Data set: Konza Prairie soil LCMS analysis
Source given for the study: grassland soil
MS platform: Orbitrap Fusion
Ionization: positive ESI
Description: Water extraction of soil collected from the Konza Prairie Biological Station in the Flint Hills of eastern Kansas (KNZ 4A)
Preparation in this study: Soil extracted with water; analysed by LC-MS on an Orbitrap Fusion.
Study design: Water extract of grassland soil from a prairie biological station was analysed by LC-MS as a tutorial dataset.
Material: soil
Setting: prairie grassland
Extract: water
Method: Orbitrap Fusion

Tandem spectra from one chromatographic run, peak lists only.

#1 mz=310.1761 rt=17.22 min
56.9997;5
69.9989;53
86.8947;2
97.9711;21
102.9165;3
113.0365;5
116.0560;23
123.0258;3
125.9574;13
150.0504;3
167.1633;5
174.1460;3
176.1793;4
180.9986;4
192.9951;3
194.8411;5
205.8306;2
212.9849;100
232.1156;3
232.9191;6
236.1597;3
293.1039;2

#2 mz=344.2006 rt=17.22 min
69.9052;56
85.9840;13
87.9351;1
126.1559;2
155.0137;2
156.0385;2
183.1042;8
183.9525;1
184.9502;2
211.2082;2
213.0476;2
229.1708;5
230.2729;7
231.0500;100
231.9585;1
240.0001;1
267.0897;4
268.1130;4
282.1021;1
309.1394;1
310.1067;13
327.0487;6

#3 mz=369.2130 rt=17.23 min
69.9746;81
126.9546;75
128.9699;11
130.8687;20
143.1336;11
154.9365;36
162.9154;13
169.1204;89
172.9822;100
197.1044;23
213.0742;19
215.1004;16
219.2309;11
226.0824;9
232.7660;27
252.0623;11
259.1550;10
266.0779;9
270.1359;80
283.1164;9
302.9877;13
327.0409;41

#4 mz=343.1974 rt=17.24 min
69.9433;52
81.0234;4
85.9227;9
86.9216;7
115.9813;5
125.0174;4
155.0506;32
177.9208;9
183.0167;8
184.0935;8
195.0759;9
196.0311;8
220.1120;6
221.0948;10
229.0679;56
239.1385;9
263.0571;4
266.0190;10
267.0909;46
308.1070;6
309.0759;100
326.1029;4

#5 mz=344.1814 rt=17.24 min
69.9040;50
70.9328;3
71.9624;1
85.9943;9
98.0208;2
154.9403;2
156.1061;2
180.9830;2
183.1692;6
184.0520;1
185.0111;4
211.2672;3
213.0664;3
221.9830;2
228.9695;3
230.1683;4
231.0853;100
266.9857;2
268.0595;4
309.3194;1
310.0695;11
326.9431;6

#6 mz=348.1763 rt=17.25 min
71.9962;2
86.0255;30
86.9952;3
87.9262;4
101.9958;2
119.8951;6
129.0372;2
132.9171;4
135.8934;3
141.0730;9
141.9820;5
155.0627;2
156.0216;12
170.1402;2
173.0537;21
183.1179;8
184.1139;4
187.0999;26
197.1385;8
198.0068;2
201.0316;100
215.0476;11

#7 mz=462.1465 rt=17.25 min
72.9202;8
85.0104;1
86.9625;2
91.0059;10
104.9586;1
140.9678;1
148.9841;16
159.0358;2
167.0480;13
223.0740;3
224.9889;9
226.9343;3
239.0796;1
325.0670;7
338.8688;3
340.9519;37
343.0023;4
358.9569;100
361.2407;2
362.0031;2
370.2702;2
429.1006;3

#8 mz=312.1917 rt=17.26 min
69.9368;47
71.8938;9
91.0030;2
97.9078;2
108.9969;2
111.0655;3
116.0296;13
122.9532;2
126.0074;3
138.9936;2
169.1046;13
171.0475;2
194.9639;3
197.0846;7
208.9192;5
209.7924;2
213.0722;100
222.0767;3
224.9447;2
249.1198;2
279.9270;2
295.1500;2

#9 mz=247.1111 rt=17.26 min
68.9197;2
69.9879;23
84.8644;5
88.0484;4
96.9698;4
104.0583;53
112.0193;2
115.9416;100
124.9924;4
153.0302;2
154.9911;3
160.9705;3
164.8503;2
171.0712;5
172.9320;4
176.9758;4
182.0753;6
182.9715;2
186.8376;6
191.0098;2
199.0584;7
200.9927;3

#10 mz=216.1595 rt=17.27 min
55.9406;30
56.9302;4
69.9662;11
71.9403;55
78.8959;18
80.9221;81
81.9816;25
82.9503;6
83.9702;4
84.8699;8
93.0413;17
95.9831;13
99.9689;100
106.9785;7
116.0950;5
121.0230;10
135.1280;6
137.9684;28
140.0411;6
142.0607;12
156.0965;21
170.0726;4

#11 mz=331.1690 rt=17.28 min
70.0173;5
91.0573;4
94.9243;100
95.9550;53
98.9148;7
132.8971;3
133.9319;4
152.9353;3
157.0605;4
170.9772;4
225.1291;5
225.9990;5
227.0842;11
228.0376;19
229.1168;5
238.9242;4
267.1215;3
270.1451;3
270.8814;5
286.1873;8
287.2287;64
312.9873;4

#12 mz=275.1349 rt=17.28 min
69.9849;78
70.9624;16
95.0406;12
97.0946;12
99.9691;26
100.9516;19
112.0146;57
115.0096;26
116.0101;57
118.0259;20
130.0483;22
139.9408;38
152.0640;16
158.0614;45
168.9511;12
174.9314;100
197.1024;46
198.0892;49
212.0924;16
215.0724;26
216.0501;69
222.0683;22

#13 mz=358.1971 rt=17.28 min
69.9804;92
83.8912;10
86.0120;37
101.9459;4
132.0717;21
171.9695;4
181.0730;93
182.1614;5
183.1878;8
195.0044;3
199.0842;9
209.0098;60
211.1275;5
227.0517;8
229.0500;34
235.0935;7
236.0940;4
238.9942;3
243.0559;4
245.0314;100
298.0702;7
326.3752;3

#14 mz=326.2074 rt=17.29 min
69.9350;46
85.9490;14
98.0125;4
98.9614;2
116.0643;11
126.0767;4
127.0387;1
172.2149;1
183.1324;12
211.0428;5
213.0620;100
229.0599;1
308.9616;2

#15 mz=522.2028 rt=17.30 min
69.0445;6
84.8989;65
91.0640;3
97.0548;17
99.0071;4
114.9193;1
117.0791;1
126.9861;100
133.0361;1
144.8446;94
148.8562;1
167.0918;1
205.0297;2
207.2353;1
213.0990;1
241.0861;1
270.9286;2
289.0343;2
325.0345;1
365.8802;1
400.8469;2
418.8884;4

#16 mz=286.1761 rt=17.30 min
68.9645;13
69.9611;68
71.9731;18
87.0670;15
95.0142;100
96.9600;18
112.0383;92
116.0681;17
125.0849;16
135.0945;33
139.9141;20
143.1017;42
154.0366;18
163.1552;14
167.0961;15
177.2093;14
192.2301;16
201.0365;15
226.1280;21
226.9314;24
233.1674;17
251.0249;12

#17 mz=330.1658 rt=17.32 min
69.9579;11
73.9591;1
85.9952;1
91.0187;5
94.9790;100
133.0820;2
138.9452;3
148.9480;3
170.9425;5
198.0281;1
223.0269;2
224.9602;5
226.9722;21
229.0856;19
286.1467;38
330.1671;2

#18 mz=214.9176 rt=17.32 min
67.0711;35
74.0086;54
81.1021;30
83.0061;86
86.9213;28
90.9671;41
95.0349;88
95.9833;31
96.9795;40
100.1026;27
104.9271;41
107.0980;40
109.0918;44
123.0628;100
125.0178;42
136.9828;58
137.9778;29
141.0124;27
151.1631;37
154.9986;50
182.9086;26
197.0745;55

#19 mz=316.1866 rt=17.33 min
59.8943;3
86.0015;30
86.9021;6
100.0202;3
100.9601;2
112.1289;3
116.1152;87
123.0324;2
128.0380;5
129.0837;2
157.0809;5
169.1772;2
173.0470;100
173.7935;2
177.9922;1
186.9402;2
188.0459;5
215.0911;2
216.0005;1
235.1364;3
270.2150;3
283.8510;2

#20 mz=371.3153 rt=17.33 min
69.9244;22
70.9510;32
83.0475;19
90.9527;35
101.0220;71
110.9981;89
129.0323;100
146.9610;68
157.0589;25
213.2550;33
225.1398;9
228.9867;10
251.1941;9
267.1233;11
268.1985;16
284.9420;63
293.2063;10
294.1253;9
300.0384;11
307.3348;9
311.7964;12
353.1288;11

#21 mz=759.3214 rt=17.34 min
84.9343;8
182.1807;26
263.3016;100
263.9801;21
298.8396;7
341.0409;39
345.2257;32
352.9705;6
368.0081;8
369.1187;64
385.2574;7
396.8552;8
398.3378;16
402.9930;6
415.3203;8
426.1850;59
427.1834;11
455.2106;7
513.1375;21
525.0091;7
542.1558;16
570.2665;27

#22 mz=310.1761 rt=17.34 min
68.9502;2
69.9425;36
98.0051;9
125.9664;6
139.9918;3
148.9984;6
150.1212;4
166.1234;4
166.9959;3
177.1243;2
195.1488;2
200.0528;3
201.0682;2
213.0382;100
224.0195;2
225.0311;3
232.8703;3
246.9686;2
248.0713;2
275.2862;4
278.2236;4
292.1944;2

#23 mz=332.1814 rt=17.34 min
71.9600;28
86.0360;100
95.0902;18
95.8813;6
125.0654;7
129.0851;9
148.1302;10
149.0086;19
168.9518;8
169.9385;7
173.0788;8
183.0870;15
185.1096;21
197.0972;65
211.0054;27
214.9658;28
224.9548;10
226.8210;7
229.0710;69
233.0197;6
256.1725;32
288.0765;35

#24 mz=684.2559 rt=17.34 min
84.8674;68
91.0492;26
96.9182;11
99.0275;10
109.0284;10
126.9661;24
144.9281;100
162.9681;34
180.0137;6
181.1512;7
271.0974;7
284.1043;9
297.0445;13
298.9843;7
313.0678;9
352.9202;5
355.0305;23
358.9645;6
386.2888;11
420.0595;9

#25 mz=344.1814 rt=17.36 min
69.9426;52
71.0504;2
74.9906;2
82.9070;2
84.9479;7
86.0303;10
95.0737;1
129.0621;1
163.0239;1
167.1646;1
183.1039;5
185.0307;2
195.9337;2
211.0933;1
213.1528;3
229.1868;3
231.0188;100
237.1010;2
240.9927;2
267.9567;2
310.1099;4
327.0886;5

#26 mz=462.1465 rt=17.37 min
72.9021;10
91.0112;9
127.1128;1
148.9476;21
158.9246;2
166.9674;12
222.9819;4
224.9147;9
285.0064;2
321.7187;2
324.9919;9
340.9352;49
342.9702;4
355.1066;2
358.0363;2
358.8406;100
363.4057;2
365.1821;2
366.0655;1
368.0595;2
384.0523;2
429.0793;3

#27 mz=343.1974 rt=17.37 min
69.9379;49
86.0318;12
86.9863;10
104.9495;7
116.0736;20
125.0261;8
155.0276;23
163.0733;7
182.0330;8
182.9850;22
184.1336;10
195.0828;9
196.1873;6
200.1582;10
212.8806;6
221.1933;9
229.0744;67
266.2369;8
267.1338;47
284.2670;6
308.1164;11
309.0641;100

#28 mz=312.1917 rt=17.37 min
69.9748;51
71.9781;9
95.0461;4
98.0254;5
111.0126;2
115.9948;19
125.8274;3
129.0534;2
150.1730;2
153.0555;3
161.0374;2
169.0174;15
192.9561;2
197.1503;4
204.1888;2
209.1702;3
209.9854;2
213.0535;100
215.9861;2
222.0275;2
233.8861;3
268.1635;2

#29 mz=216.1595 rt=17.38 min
55.9379;31
56.8888;11
72.0063;49
79.0044;9
80.9442;54
82.0214;17
92.9608;15
96.0852;12
100.0015;100
101.0186;12
106.9936;11
113.9352;9
121.0523;33
138.1240;29
138.9646;8
139.9617;39
141.9243;20
152.0967;11
155.8183;14
163.0854;11
181.0031;9
198.0327;10

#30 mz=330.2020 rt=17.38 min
69.8865;39
73.9120;4
86.1019;2
90.9739;15
94.9365;100
127.0402;2
132.0428;3
132.9528;2
139.0403;2
149.0446;12
153.0405;5
154.9564;3
171.0969;16
181.0348;3
183.0833;4
199.1038;6
223.1384;5
224.9803;12
226.9928;19
229.0702;71
229.8231;3
286.0703;42

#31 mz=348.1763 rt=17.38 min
71.9808;4
83.8920;5
85.9489;45
100.9047;7
136.0908;14
140.9997;6
143.0138;11
144.9733;4
148.0369;3
156.0049;9
172.9946;23
183.0858;9
187.0333;100
187.8211;3
196.8746;5
201.0994;84
204.8992;4
212.9809;4
214.1940;4
215.1381;7
247.0964;3
287.9431;3

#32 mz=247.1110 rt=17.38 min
69.9436;21
84.0124;2
84.9114;10
87.9948;14
99.9838;2
103.9859;57
109.0082;2
115.0860;2
116.0463;100
125.0887;3
135.0020;4
141.0966;5
156.9656;3
158.8793;8
170.9788;8
176.9728;8
181.8412;3
182.9754;4
187.0094;9
199.0792;11
205.0264;3
229.0721;4

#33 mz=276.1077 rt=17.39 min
58.9760;1
59.9585;2
81.0254;3
84.0234;6
96.0845;6
96.9485;3
97.8858;7
101.0844;2
109.0246;4
125.9305;20
126.9623;3
138.0051;100
140.9788;6
142.0589;2
143.9305;34
160.1153;2
167.8669;4
184.9674;6
200.0921;32
200.9757;3
201.9973;2
243.9568;3

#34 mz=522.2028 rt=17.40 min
69.0344;5
84.9276;63
91.0184;2
96.9255;24
98.9302;2
109.0417;3
114.9790;2
126.9135;100
142.0659;2
144.1552;5
144.8946;89
148.8496;2
163.0026;13
179.8302;2
223.0740;4
228.9446;2
241.0244;2
253.0870;3
271.0170;4
318.7503;2
322.2157;2
331.0540;2

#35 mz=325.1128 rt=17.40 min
68.9263;45
84.9591;100
98.9354;24
109.0180;34
158.9378;96
164.1080;26
176.8573;97
183.9207;23
195.0064;42
197.1607;21
200.8504;40
205.8413;27
211.1113;33
213.2432;34
217.7852;19
219.1283;38
235.2283;40
235.9967;28
237.0498;27
251.0354;30
275.2195;22
308.2604;19

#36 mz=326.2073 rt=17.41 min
86.0710;12
97.9056;3
116.0057;16
126.0455;1
167.2021;1
183.1118;14
202.1995;1
211.0508;6
213.0647;100
229.1840;5
234.1781;1
267.1154;1
276.0854;1
309.1141;3

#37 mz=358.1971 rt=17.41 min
69.8784;100
101.9616;6
116.0953;8
132.1657;30
151.9440;4
158.0546;5
167.0161;6
173.0329;9
180.9810;95
183.1677;5
199.0712;11
209.0143;48
210.9826;13
213.0402;5
215.0567;7
227.0550;7
229.1198;28
244.0649;8
244.9783;85
253.9781;7
294.0478;5
297.9159;6

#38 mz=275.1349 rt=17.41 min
69.9520;94
95.0236;30
99.9370;39
101.0543;83
102.0003;50
112.1485;79
115.9989;71
133.1139;27
139.9481;36
151.9438;45
152.9564;18
157.9638;29
168.0811;20
170.9550;36
175.0975;71
193.8241;32
197.0586;100
197.9255;30
212.0905;49
215.0768;87
216.0332;91
257.1242;33

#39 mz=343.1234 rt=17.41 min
69.9850;93
86.0240;28
87.0222;20
116.1295;17
155.0452;33
162.9818;10
172.9357;10
182.0109;24
183.0432;36
195.1164;19
196.0661;25
200.0316;14
214.9179;11
229.1178;100
237.2676;11
238.9792;10
244.0267;10
266.3202;12
267.0932;60
308.2118;22
309.2154;95
325.2189;17

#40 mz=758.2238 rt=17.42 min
84.8847;48
100.0072;13
114.9406;4
127.0546;43
135.0654;7
144.9635;54
145.8988;8
163.0482;32
181.9770;62
260.7704;6
262.9301;100
271.8448;7
291.0302;17
344.8738;5
352.9679;6
362.8836;15
381.0299;7
395.9926;5
434.9620;6
461.0000;6

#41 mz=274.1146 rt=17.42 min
56.9714;2
74.0220;4
83.9730;3
87.9118;2
88.9562;6
100.1173;6
101.0322;100
101.9635;3
122.9887;2
129.0085;4
129.9748;12
137.9979;2
145.0788;7
174.0372;7
179.9815;2
195.9667;4
203.0048;4
210.0758;3
215.0249;10
228.0665;3
230.1006;5
256.1087;4

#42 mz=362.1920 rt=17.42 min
73.9700;11
84.0117;4
85.9329;36
101.9582;26
119.9608;20
129.0656;20
132.1449;3
139.9535;6
140.8992;2
147.9978;3
169.9991;14
185.1019;5
187.0560;8
195.0103;3
197.1295;48
201.0912;2
203.1108;3
212.8767;5
215.0717;100
230.9128;3
231.9912;2
326.0779;8

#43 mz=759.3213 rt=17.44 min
84.9980;7
182.0853;6
263.2324;22
281.2669;8
290.0346;7
312.9897;17
341.0330;39
369.0550;80
378.8405;8
381.1068;23
386.4284;8
398.1478;18
408.3885;7
410.9892;14
426.1031;100
495.2487;12
512.2502;10
513.1677;43
533.1507;8
552.1534;10
562.2660;6
570.1954;23

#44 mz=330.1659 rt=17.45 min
69.9297;62
73.9062;10
86.0091;3
90.9433;14
94.9825;66
100.0320;3
127.0428;2
132.9781;4
148.9348;10
153.1222;8
170.9933;25
181.1913;4
183.1165;5
199.0686;10
215.1255;2
217.2233;2
222.9982;8
224.9526;15
227.0746;11
229.1553;100
229.8542;2
286.1911;30

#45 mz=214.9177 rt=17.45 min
56.9340;27
74.0804;54
82.9234;56
83.9404;31
94.9983;81
99.0036;81
105.1300;44
108.9836;81
111.1491;47
121.0954;35
122.9756;64
127.0799;61
132.9893;45
136.9742;100
138.9144;72
151.0281;53
153.1442;35
154.9972;62
155.9320;31
169.0927;30
183.1003;50
196.9662;28

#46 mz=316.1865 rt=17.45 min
69.9755;14
74.0653;3
83.9154;2
85.0771;3
85.9430;22
86.9384;6
88.0117;2
101.0642;2
112.0490;3
115.9823;87
127.1179;3
128.0834;8
135.0054;3
150.9174;2
157.0715;11
173.0049;100
182.0382;2
187.8281;7
197.2137;2
201.1631;3
215.1687;3
288.2296;3

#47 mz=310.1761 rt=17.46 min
69.9408;44
84.9991;3
97.9634;9
116.1007;16
125.1602;7
125.9933;12
131.0419;2
137.1624;3
154.9165;3
166.8680;3
186.7862;2
189.0866;2
195.1674;2
205.2160;6
206.1433;3
207.0777;4
213.0645;100
218.1676;2
219.9999;2
221.0309;2
232.8929;6
278.0036;3

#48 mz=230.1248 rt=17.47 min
69.9013;30
80.9628;33
90.0807;29
92.9496;16
96.9348;36
98.0097;42
100.9617;84
105.0654;17
107.0740;53
109.0844;21
110.1254;21
120.9504;21
135.0090;32
138.0215;29
138.8981;16
149.0716;36
150.1482;21
153.0343;37
156.0142;38
167.0179;23
198.0289;45
212.0333;100

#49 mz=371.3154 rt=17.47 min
56.9698;21
70.0011;8
72.9228;15
82.9451;8
100.9261;92
111.0478;94
116.0571;9
128.9312;100
143.0179;19
147.0004;39
153.9388;8
185.1505;9
192.0551;12
213.1258;13
270.8594;9
285.0072;24
296.9135;8
304.0004;9
313.3186;10
326.1715;14
339.0412;16
355.0244;10

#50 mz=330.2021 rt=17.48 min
69.9487;54
73.9715;9
86.0599;4
90.9274;18
94.9746;44
97.8876;2
127.0595;2
132.0257;2
133.0716;2
148.9270;8
153.0537;7
153.9908;3
155.0261;3
171.0928;23
183.1133;5
199.0288;10
217.1627;3
223.0888;9
225.0379;16
227.0639;11
229.1172;100
286.1532;14

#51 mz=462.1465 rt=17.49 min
72.9781;8
84.9361;2
126.9924;1
146.9256;2
148.9820;16
166.8724;10
175.0455;2
221.1430;2
223.0817;5
224.9713;9
227.0253;3
312.3874;1
325.0582;9
340.9604;43
343.0045;2
348.2809;2
354.9132;2
358.8469;100
359.6948;2
362.8954;2
371.7184;1
429.1372;5

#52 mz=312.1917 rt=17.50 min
69.9210;46
72.0049;7
98.0722;3
116.1049;15
125.0488;2
126.0197;3
168.9572;27
180.1825;2
181.0192;2
193.0499;2
195.9408;3
197.1037;5
203.8657;2
213.0757;100
215.0859;2
225.1939;3
233.8985;3
234.9794;2
253.0114;2
254.1980;2
280.0525;3
294.1023;3

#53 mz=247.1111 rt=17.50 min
55.9212;27
70.9725;3
84.9238;6
87.9300;17
103.9150;46
115.9396;100
125.0203;8
141.9384;3
143.0355;7
150.9027;3
157.1060;4
158.7979;11
168.9187;3
176.8906;7
182.0158;8
182.8324;4
186.9507;9
190.9985;3
198.9895;7
201.0169;5
204.9382;4
215.1038;3

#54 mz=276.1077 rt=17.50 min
57.9467;3
59.9093;6
83.9729;5
87.9554;3
95.9900;9
96.9912;3
98.0208;6
108.9664;5
125.9990;22
137.9929;100
140.8551;20
144.0233;31
157.1538;3
159.9925;3
172.9807;3
173.9207;3
184.0436;3
185.1530;9
200.0299;81
201.0309;7
201.8741;3
244.0322;4

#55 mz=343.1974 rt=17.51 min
69.8919;98
86.0578;53
87.0801;11
105.0764;38
115.9676;65
127.1673;14
128.9758;14
155.0633;48
162.8522;12
176.9323;13
182.1038;17
182.9987;32
183.9608;21
196.0386;15
200.0160;23
214.8849;31
229.1200;84
230.1639;13
239.2263;16
267.1026;38
308.9189;100
326.1548;26

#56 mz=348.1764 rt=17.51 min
58.0073;5
72.0238;4
73.9864;8
86.0597;19
101.1091;11
123.9961;3
127.9932;4
129.0580;5
134.0010;5
142.1883;7
143.0122;8
147.8920;3
156.0265;4
173.0101;10
184.0603;3
187.0634;100
199.7822;4
201.0594;16
217.1092;3
239.2425;3
288.2564;3
331.9372;3

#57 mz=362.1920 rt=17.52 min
73.9291;13
83.9482;6
86.0299;52
102.0033;16
120.0872;27
128.9930;29
139.9879;8
140.9304;4
142.0177;5
169.1094;4
170.1182;12
175.1897;3
186.0932;3
187.0862;5
197.1028;75
203.2273;3
215.0865;100
225.0156;8
231.0741;4
233.1260;6
266.7497;3
326.1761;5

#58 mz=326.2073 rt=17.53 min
69.9358;36
86.0759;12
98.0675;4
116.0070;12
120.9901;2
126.0349;2
149.0128;1
183.0156;10
207.2018;2
211.0279;4
211.9874;1
213.0079;100
226.8889;1
229.0803;5
265.7892;1
283.3305;1
309.0463;1

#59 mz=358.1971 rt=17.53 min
69.8937;56
84.0366;7
85.9927;34
87.0242;4
102.0081;5
132.0927;23
148.0234;4
167.8751;4
173.1162;4
180.9682;100
181.9174;6
199.0915;11
208.2272;9
209.0109;45
211.0953;6
214.9403;8
227.1202;5
228.9386;31
235.9863;4
243.2542;8
245.0834;44
265.9995;5

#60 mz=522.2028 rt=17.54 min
84.9499;65
90.0001;9
90.9704;32
96.9979;44
126.9868;100
144.9117;92
149.0795;8
162.9542;30
179.9954;6
187.1989;8
213.2064;20
228.9524;8
233.1651;6
271.2866;7
344.1870;6
351.1681;11
357.1893;6
360.8639;9
369.6935;8
401.1181;17
415.8022;12
419.0617;32
